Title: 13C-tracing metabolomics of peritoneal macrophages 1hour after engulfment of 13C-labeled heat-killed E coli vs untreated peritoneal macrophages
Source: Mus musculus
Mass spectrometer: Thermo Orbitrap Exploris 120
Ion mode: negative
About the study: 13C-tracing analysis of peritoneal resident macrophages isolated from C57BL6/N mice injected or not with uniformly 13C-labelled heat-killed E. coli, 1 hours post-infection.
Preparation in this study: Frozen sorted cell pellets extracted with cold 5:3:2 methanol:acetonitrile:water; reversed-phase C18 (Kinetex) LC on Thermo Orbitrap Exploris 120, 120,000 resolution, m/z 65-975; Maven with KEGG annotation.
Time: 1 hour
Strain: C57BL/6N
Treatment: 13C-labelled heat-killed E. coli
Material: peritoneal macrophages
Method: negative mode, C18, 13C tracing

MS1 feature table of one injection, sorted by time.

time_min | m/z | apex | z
3.66 | 88.004 | 9.2e5 | -
3.66 | 71.014 | 3.1e5 | -
3.67 | 288.778 | 4.3e5 | -
3.67 | 160.937 | 3.4e5 | -
3.67 | 341.137 | 1.3e5 | -
3.67 | 257.939 | 1.3e5 | -
3.67 | 761.535 | 1.0e5 | -
3.67 | 135.895 | 9.7e5 | -
3.67 | 122.976 | 5.0e5 | -
3.67 | 143.035 | 2.1e5 | -
3.67 | 160.943 | 1.9e5 | -
3.67 | 429.213 | 1.6e5 | -
3.67 | 209.095 | 1.5e5 | -
3.67 | 383.190 | 1.5e5 | -
3.67 | 155.866 | 1.3e5 | -
3.67 | 731.437 | 1.2e5 | -
3.67 | 152.002 | 1.2e5 | -
3.67 | 706.621 | 1.1e5 | -
3.68 | 132.900 | 4.1e5 | -
3.68 | 275.054 | 1.0e6 | -
3.68 | 589.469 | 7.8e5 | 1
3.68 | 523.350 | 5.1e5 | 1
3.68 | 342.178 | 3.9e5 | -
3.68 | 116.932 | 3.8e5 | -
3.68 | 329.270 | 3.1e5 | -
3.68 | 68.174 | 2.8e5 | -
3.68 | 85.029 | 2.3e5 | -
3.68 | 100.934 | 2.2e5 | -
3.68 | 153.869 | 1.7e5 | -
3.68 | 125.061 | 1.4e5 | -
3.68 | 341.223 | 1.3e5 | -
3.68 | 768.531 | 1.3e5 | -
3.68 | 367.272 | 1.2e5 | -
3.68 | 70.816 | 3.5e5 | -
3.68 | 255.088 | 3.0e5 | -
3.68 | 210.044 | 2.4e5 | -
3.68 | 160.070 | 2.1e5 | -
3.68 | 876.506 | 2.1e5 | -
3.68 | 633.459 | 2.1e5 | -
3.68 | 249.078 | 1.7e5 | -
3.68 | 114.020 | 1.6e5 | -
3.68 | 95.952 | 1.5e5 | -
3.68 | 79.957 | 1.3e5 | -
3.68 | 345.282 | 1.2e5 | -
3.68 | 132.923 | 1.2e5 | -
3.68 | 222.121 | 1.1e5 | -
3.68 | 291.145 | 1.0e5 | -
3.69 | 157.051 | 7.7e5 | -
3.69 | 187.061 | 6.5e5 | -
3.69 | 245.103 | 5.8e5 | -
3.69 | 227.093 | 4.8e5 | -
3.69 | 213.077 | 4.8e5 | -
3.69 | 284.264 | 3.3e5 | -
3.69 | 229.072 | 3.3e5 | -
3.69 | 72.993 | 3.1e5 | -
3.69 | 169.051 | 2.7e5 | -
3.69 | 199.061 | 2.7e5 | -
3.69 | 201.040 | 1.9e5 | -
3.69 | 145.087 | 1.9e5 | -
3.69 | 98.025 | 1.7e5 | -
3.69 | 83.050 | 1.6e5 | -
3.69 | 155.035 | 1.3e5 | -
3.69 | 144.067 | 1.3e5 | -
3.69 | 213.113 | 1.3e5 | -
3.69 | 97.066 | 9.9e5 | -
3.69 | 129.019 | 7.8e5 | -
3.69 | 257.103 | 4.7e5 | -
3.69 | 175.061 | 4.7e5 | -
3.69 | 217.072 | 4.7e5 | -
3.69 | 301.129 | 2.2e5 | -
3.69 | 221.082 | 2.1e5 | -
3.69 | 169.087 | 1.8e5 | -
3.69 | 431.320 | 1.8e5 | -
3.69 | 799.550 | 1.8e5 | -
3.69 | 146.046 | 1.6e5 | -
3.69 | 389.182 | 1.6e5 | -
3.69 | 140.986 | 1.4e5 | -
3.70 | 165.019 | 8.2e5 | -
3.70 | 231.087 | 7.3e5 | -
3.70 | 143.071 | 4.6e5 | -
3.70 | 743.523 | 3.9e5 | 1
3.70 | 229.108 | 3.7e5 | -
3.70 | 241.108 | 3.2e5 | -
3.70 | 189.040 | 3.1e5 | -
3.70 | 243.124 | 3.0e5 | -
3.70 | 243.087 | 3.0e5 | -
3.70 | 127.076 | 2.6e5 | -
3.70 | 775.550 | 2.5e5 | -
3.70 | 885.550 | 2.4e5 | -
3.70 | 762.507 | 2.3e5 | 1
3.70 | 301.093 | 2.3e5 | -
3.70 | 345.155 | 2.3e5 | -
3.70 | 102.020 | 2.2e5 | -
3.70 | 727.548 | 2.1e5 | -
3.70 | 185.046 | 1.8e5 | -
3.70 | 247.082 | 1.8e5 | -
3.70 | 752.557 | 1.8e5 | -
3.70 | 183.066 | 1.7e5 | -
3.70 | 562.397 | 1.6e5 | -
3.70 | 641.573 | 1.6e5 | -
